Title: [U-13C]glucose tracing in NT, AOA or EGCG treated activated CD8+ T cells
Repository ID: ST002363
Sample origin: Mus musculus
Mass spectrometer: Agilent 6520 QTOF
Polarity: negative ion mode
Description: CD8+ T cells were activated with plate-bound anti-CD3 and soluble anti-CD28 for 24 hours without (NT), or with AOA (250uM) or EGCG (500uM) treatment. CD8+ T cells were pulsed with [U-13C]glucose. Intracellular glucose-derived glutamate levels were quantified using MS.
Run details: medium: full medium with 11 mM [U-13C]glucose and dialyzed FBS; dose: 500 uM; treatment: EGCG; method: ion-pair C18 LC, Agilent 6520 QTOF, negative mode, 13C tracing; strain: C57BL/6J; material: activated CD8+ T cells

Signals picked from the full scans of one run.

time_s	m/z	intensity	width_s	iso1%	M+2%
81	149.994	1.8e4	2	-	-
84	195.810	4.5e3	2	-	-
84	149.994	2.9e4	3	-	-
84	197.807	6.5e3	1	-	-
84	248.972	2.3e4	26	-	-
85	388.156	7.1e3	2	29	-
88	185.082	6.3e3	2	-	-
90	248.973	1.1e5	4	3	-
90	315.010	8.6e3	3	12	19
91	277.144	4.8e3	1	-	-
93	253.144	7.4e3	2	16	-
93	296.986	7.2e3	10	7	-
93	182.989	7.1e3	10	-	-
94	149.994	1.7e4	8	-	-
95	121.029	1.1e4	1	-	-
96	129.055	1.4e5	2	6	1
97	248.973	2.3e4	2	-	-
97	223.025	6.6e3	1	-	-
97	115.040	7.0e3	1	9	-
97	226.995	9.5e3	2	8	-
97	209.006	7.2e3	6	-	-
97	162.998	5.0e3	1	-	-
98	176.997	1.2e4	1	-	-
98	144.993	7.9e3	2	-	-
99	149.994	1.2e4	2	-	-
100	248.973	3.9e4	2	-	-
100	137.024	1.1e4	3	-	-
101	358.997	7.5e3	2	11	-
101	308.999	1.1e4	2	7	-
101	341.003	8.2e3	2	11	-
101	326.991	7.6e3	1	8	23
101	244.998	6.0e3	1	-	-
101	294.990	5.3e3	2	-	-
101	373.007	4.9e3	3	10	-
101	323.009	5.1e3	3	10	-
102	291.006	7.0e3	3	11	-
102	273.013	4.9e3	4	27	-
102	241.008	5.0e3	5	-	-
102	276.993	9.6e3	3	7	-
103	259.000	8.7e3	4	9	-
103	127.001	5.8e3	2	-	-
103	92.995	5.6e3	2	-	-
103	244.987	9.7e3	3	-	-
104	180.989	6.3e3	3	-	-
104	269.138	5.0e3	2	17	-
106	144.993	5.4e3	7	-	-
106	131.070	8.4e3	2	8	-
107	143.034	9.8e3	2	10	-
107	112.986	3.3e5	19	2	1
107	68.995	8.2e4	19	-	-
107	165.019	5.5e4	1	8	-
108	149.994	4.4e4	2	7	-
108	117.055	4.7e3	1	-	-
108	192.049	7.5e4	1	12	5
108	333.091	5.5e4	1	17	6
108	289.101	3.1e4	1	16	-
108	248.973	1.7e5	1	2	-
108	103.039	1.5e4	1	-	-
108	250.998	4.9e3	2	-	-
108	326.997	8.4e3	1	-	-
108	247.003	7.4e3	1	-	-
108	359.001	7.4e3	2	-	-
108	318.997	7.2e3	2	-	-
108	302.995	7.1e3	1	-	-
108	294.994	6.9e3	1	-	-
108	368.999	6.8e3	2	-	-
108	307.001	6.7e3	2	-	-
108	274.998	6.6e3	1	-	-
108	336.998	6.5e3	1	-	-
108	341.003	6.5e3	1	-	-
108	351.003	6.4e3	2	-	-
108	262.996	6.3e3	1	-	-
108	232.994	6.1e3	1	-	-
108	397.002	5.8e3	1	-	-
108	315.000	5.8e3	1	-	-
108	352.998	5.8e3	1	-	-
108	257.002	5.7e3	1	-	-
108	323.001	5.7e3	1	-	-
108	379.004	5.6e3	1	-	-
108	433.007	5.4e3	1	-	-
108	355.000	5.4e3	1	-	-
108	373.005	5.4e3	2	-	-
108	429.006	5.2e3	2	-	-
108	347.001	5.2e3	2	-	-
108	289.006	5.1e3	1	-	-
108	423.007	5.1e3	2	-	-
108	214.999	5.1e3	1	-	-
108	218.990	5.0e3	5	-	-
108	313.003	4.8e3	1	-	-
108	411.007	4.7e3	2	-	-
108	363.010	4.6e3	2	-	-
108	230.998	4.6e3	2	-	-
108	435.004	4.6e3	1	-	-
108	473.013	4.6e3	1	-	-
108	389.006	4.6e3	2	-	-
108	559.020	4.6e3	2	24	90
108	321.001	4.6e3	1	-	-
109	307.195	3.0e4	1	19	-
109	244.989	1.8e4	1	-	-
109	226.995	1.8e4	1	-	-
109	321.211	1.6e4	1	-	-
109	115.003	1.2e4	1	-	-
109	276.995	1.2e4	1	-	-
109	351.221	9.7e3	1	-	-
109	308.999	9.5e3	1	-	-
109	317.005	9.1e3	2	-	-
109	399.007	8.8e3	1	15	69
109	285.000	8.4e3	2	-	-
109	463.019	8.4e3	1	18	-
109	267.008	8.3e3	1	-	-
109	334.999	8.0e3	1	-	-
109	431.012	8.0e3	1	-	-
109	513.015	7.6e3	1	18	56
109	449.007	7.5e3	1	12	62
109	531.006	7.5e3	1	16	-
109	291.002	7.5e3	1	-	-
109	495.019	7.3e3	1	-	-
109	349.010	7.3e3	1	-	-
109	417.003	7.2e3	1	-	-
109	304.996	6.7e3	1	-	-
109	301.003	6.6e3	2	-	-
109	299.012	6.4e3	1	-	-
109	545.018	6.4e3	1	20	61
109	286.997	6.2e3	1	-	-
109	563.015	6.1e3	1	22	62
109	385.000	6.1e3	1	-	-
109	477.019	6.1e3	2	15	-
109	527.021	6.0e3	1	-	-
109	577.023	6.0e3	1	-	-
109	225.000	5.9e3	2	-	-
109	499.007	5.7e3	1	-	-
109	383.005	5.6e3	1	-	-
109	559.025	5.6e3	1	20	-
109	467.004	5.5e3	1	-	-
109	645.016	5.3e3	1	-	-
109	541.020	5.3e3	2	-	-
109	273.001	5.2e3	1	-	-
109	345.003	5.1e3	1	-	-
109	609.024	5.1e3	1	-	-
109	543.014	5.1e3	1	-	-
109	465.010	5.1e3	1	-	-
109	461.009	5.0e3	2	-	-
109	627.024	5.0e3	1	26	61
109	443.011	5.0e3	1	-	-
109	493.011	4.9e3	1	22	-
109	427.014	4.9e3	1	-	-
109	491.016	4.8e3	2	-	-
109	511.011	4.8e3	1	-	-
109	479.009	4.8e3	1	-	-
109	507.014	4.7e3	1	19	-
109	613.014	4.7e3	1	-	-
109	529.013	4.7e3	1	-	-
109	365.004	4.7e3	2	-	-
109	475.012	4.6e3	1	-	-
109	405.004	4.6e3	1	-	-
109	607.021	4.6e3	1	-	-
109	457.009	4.6e3	2	-	-
109	483.009	4.5e3	1	-	-
109	591.025	4.5e3	1	-	-
109	265.148	2.4e5	1	13	-
109	293.180	9.4e4	1	16	-
109	117.019	3.0e4	1	-	-
109	279.163	2.7e4	1	15	-
109	194.990	2.6e4	1	-	-
109	309.175	2.6e4	1	-	-
109	395.259	2.3e4	1	25	-
109	381.242	2.2e4	1	20	-
109	337.205	2.0e4	1	-	-
109	409.274	1.9e4	1	24	-
109	130.992	1.8e4	1	-	-
109	353.205	1.7e4	1	22	20
109	473.284	1.7e4	1	31	-
109	187.008	1.5e4	1	-	-
109	423.288	1.2e4	1	-	-
109	307.113	9.6e3	1	-	-
109	367.225	9.2e3	1	23	-
109	323.190	7.9e3	1	-	-
109	131.031	7.4e3	1	-	-
109	367.003	7.3e3	2	-	-
109	479.351	6.7e3	1	-	-
109	425.265	6.3e3	1	-	-
109	451.320	6.2e3	1	-	-
109	252.995	6.0e3	2	-	-
109	437.301	5.4e3	1	-	-
109	325.185	1.8e5	1	20	6
109	311.169	1.6e5	1	17	6
109	339.201	1.2e5	1	21	-
109	297.153	4.1e4	1	18	-
109	315.137	1.3e4	1	-	-
109	176.999	1.2e4	1	-	-
109	270.025	1.1e4	1	-	-
109	135.970	5.3e3	1	-	-
109	143.034	4.5e3	2	-	-
109	283.111	3.0e4	1	15	-
109	118.993	1.2e4	2	-	-
110	103.003	6.2e3	1	-	-
110	129.019	2.2e4	1	-	-
111	112.986	1.3e6	3	2	-
112	68.996	3.0e5	3	1	-
112	226.979	4.1e4	2	5	-
113	100.961	1.2e5	1	-	-
113	115.002	2.1e4	1	4	-
113	269.131	9.3e3	2	16	-
113	249.154	4.9e3	1	-	-
113	267.091	4.5e3	1	-	-
113	301.121	1.7e4	2	16	-
113	139.007	7.1e3	1	-	-
115	188.038	1.1e4	1	11	-
117	218.103	2.3e4	8	-	-
122	115.003	1.2e4	1	-	-
122	281.098	7.6e3	10	-	-
122	117.011	6.3e3	1	-	-
122	61.988	8.9e3	14	-	-
133	100.960	1.6e4	3	-	-
136	115.003	8.5e3	4	-	-
138	175.015	1.1e4	2	-	-
138	177.018	5.3e3	3	-	-
138	129.019	5.0e3	10	-	-
138	173.008	4.9e3	3	-	-
139	117.019	8.1e3	10	9	-
150	182.990	4.7e3	75	-	-
160	353.047	6.8e3	14	-	-
171	145.009	1.2e4	83	-	-
176	248.973	3.1e4	89	-	-
179	149.994	1.3e4	91	-	-
183	296.986	5.7e3	65	-	-
201	244.993	5.1e3	28	-	-
202	226.994	7.5e3	31	-	-
203	100.933	1.3e4	25	-	-
203	144.923	5.5e3	25	-	-
203	130.993	6.5e3	15	-	-
203	259.002	5.0e3	45	-	-
204	194.990	8.1e3	17	-	-
204	176.999	5.2e3	33	-	-
209	133.050	2.2e4	22	-	-
211	117.005	4.7e3	45	-	-
213	307.112	9.9e3	13	-	-
214	218.103	1.4e4	10	-	-
214	119.034	1.2e4	28	-	-
221	339.201	6.0e3	4	22	9
221	113.078	3.8e4	2	-	-
221	113.989	1.5e4	21	-	-
222	226.986	9.4e3	9	-	-
222	325.185	1.2e4	4	24	10
222	311.169	1.4e4	3	19	8
223	297.153	4.7e3	3	20	11
224	128.035	3.6e5	15	7	1
224	279.058	5.6e3	13	-	-
225	257.078	1.6e4	6	17	-
225	246.066	4.5e3	5	-	-
225	247.063	1.5e4	5	17	-
225	175.024	5.1e3	12	-	-
231	100.960	6.0e4	3	-	-
231	147.029	3.4e4	11	-	-
232	129.023	5.5e3	5	-	-
232	61.988	1.2e4	17	-	-
232	235.053	6.0e3	14	-	-
233	233.048	1.1e4	12	-	-
234	115.003	9.0e3	22	-	-
241	371.060	9.8e3	2	22	-
241	277.029	6.9e3	11	-	-
242	275.022	6.5e3	10	-	-
242	278.033	5.1e3	10	-	-
246	133.014	1.3e5	20	17	-
246	135.021	5.8e4	19	-	-
246	136.024	3.6e4	18	-	-
246	137.027	1.3e4	21	-	-
247	353.048	1.2e4	3	23	-
248	175.016	3.2e4	2	-	-
248	177.022	1.6e4	2	-	-
248	173.008	1.3e4	2	-	-
248	178.025	9.8e3	2	-	-
248	130.022	9.7e3	2	-	-
248	176.019	9.5e3	2	-	-
248	132.029	6.2e3	2	-	-
248	129.019	5.0e3	2	-	-
248	131.025	4.6e3	2	-	-
249	68.996	7.4e4	67	2	-
250	112.986	3.0e5	67	2	-
252	174.040	8.8e3	4	-	-
253	447.134	2.8e4	2	19	-
262	273.127	1.3e4	6	29	-
268	528.274	4.9e3	2	27	12
268	270.947	4.8e3	5	11	100
270	128.011	4.9e3	9	-	-
273	177.040	6.7e3	9	-	-
274	568.361	1.4e4	4	33	10
275	566.346	1.6e4	4	29	-
275	498.289	7.3e3	2	29	-
277	540.331	3.9e4	3	28	7
277	543.340	6.8e3	3	26	10
279	498.289	5.7e3	2	32	-
279	480.308	5.4e3	4	48	17
280	568.360	1.5e4	2	36	9
280	588.330	5.0e3	2	31	-
281	566.345	1.8e4	2	31	-
282	175.024	1.1e4	6	8	-
283	540.329	4.2e4	2	27	7
283	543.339	6.4e3	2	29	14
284	149.045	1.8e4	8	-	-
300	265.048	8.7e3	4	13	-
302	524.249	5.6e3	2	-	-
304	524.244	6.1e3	1	39	76
306	289.069	8.7e3	4	14	-
308	157.036	1.0e4	4	7	-
308	1033.988	5.6e3	6	-	-
310	195.032	3.0e4	29	-	-
310	193.026	6.6e4	28	-	-
310	191.019	4.9e4	28	20	-
310	194.029	1.9e4	29	-	-
310	130.087	9.9e3	2	8	-
311	197.039	7.3e3	29	-	-
311	196.069	9.3e3	1	-	-
312	124.991	1.1e4	3	4	-
313	196.036	1.9e4	28	-	-
314	955.975	1.2e4	20	21	-
316	139.984	4.8e3	5	-	-
320	622.301	9.1e3	3	36	-
320	619.290	5.5e3	3	36	24
321	179.056	1.9e4	8	10	3
324	622.302	7.9e3	3	28	-
324	160.842	1.1e4	7	-	-
324	162.839	1.0e4	6	-	-
327	197.808	1.4e4	12	4	57
327	195.811	1.1e4	14	-	-
330	112.896	2.5e4	14	-	-
330	256.768	1.8e4	12	-	-
330	778.295	8.5e3	4	30	-
330	486.556	5.4e3	5	-	-
331	332.698	3.4e4	6	-	-
331	480.564	1.4e4	4	-	-
331	408.629	1.3e4	5	-	-
331	406.631	1.3e4	5	-	-
331	558.492	1.2e4	4	-	-
331	336.693	1.1e4	5	-	-
331	554.498	1.0e4	4	-	-
331	634.423	7.4e3	4	-	-
331	1008.086	7.2e3	3	9	51
331	628.431	7.0e3	5	-	-
331	1000.094	5.9e3	3	16	-
331	856.223	5.2e3	4	11	69
331	108.902	1.7e5	14	-	-
331	258.765	2.8e4	6	-	-
331	334.695	2.7e4	6	-	-
331	330.701	1.7e4	7	-	-
331	482.561	1.7e4	5	-	-
331	260.763	1.6e4	6	-	-
331	184.832	1.3e4	6	-	-
331	484.559	1.2e4	5	-	-
331	1004.090	1.1e4	3	17	88
331	780.293	1.1e4	3	21	88
331	630.428	1.1e4	4	-	-
331	182.835	1.1e4	5	-	-
331	632.425	1.1e4	4	-	-
331	706.359	1.0e4	4	-	-
331	410.626	8.1e3	4	-	-
331	708.356	7.9e3	5	-	-
331	784.288	5.8e3	3	-	-
331	262.760	5.6e3	5	-	-
331	710.355	4.8e3	3	-	-
331	110.899	1.2e5	14	-	-
331	556.494	1.5e4	4	-	-
331	1002.092	1.0e4	3	17	-
331	704.361	9.2e3	4	-	-
331	560.490	6.5e3	5	-	-
331	404.634	6.5e3	5	-	-
331	478.567	5.6e3	4	-	-
331	702.364	5.3e3	4	-	-
331	854.225	5.0e3	4	-	-
336	118.931	7.2e3	5	-	-
340	186.829	5.4e3	5	-	-
344	197.808	1.1e4	8	-	-
344	195.811	8.5e3	8	-	-
346	199.805	5.7e3	7	-	-
347	955.976	1.3e4	9	21	-
347	162.839	1.1e4	7	-	-
347	160.842	1.0e4	7	-	-
348	112.986	1.1e5	9	2	-
348	68.996	2.6e4	9	2	-
348	957.974	4.5e3	9	-	-
351	738.466	7.7e3	7	-	-
352	734.471	8.0e3	7	-	-
353	648.532	6.5e3	7	-	-
353	647.533	5.6e3	6	-	-
353	590.572	4.6e3	7	-	-
353	616.556	1.1e4	7	-	-
354	856.382	6.6e3	7	27	-
354	208.845	2.0e4	7	-	-
354	968.305	7.1e3	7	39	-
354	910.346	6.0e3	7	-	-
354	674.514	6.7e3	7	32	-
354	150.887	3.3e4	7	-	-
354	618.553	2.0e4	7	30	-
354	678.509	1.6e4	7	25	67
354	676.512	1.4e4	7	-	-
354	382.723	8.0e3	7	-	-
354	912.343	6.3e3	7	-	-
354	682.508	5.5e3	7	-	-
354	914.342	5.1e3	7	36	-
355	502.635	2.6e4	7	-	-
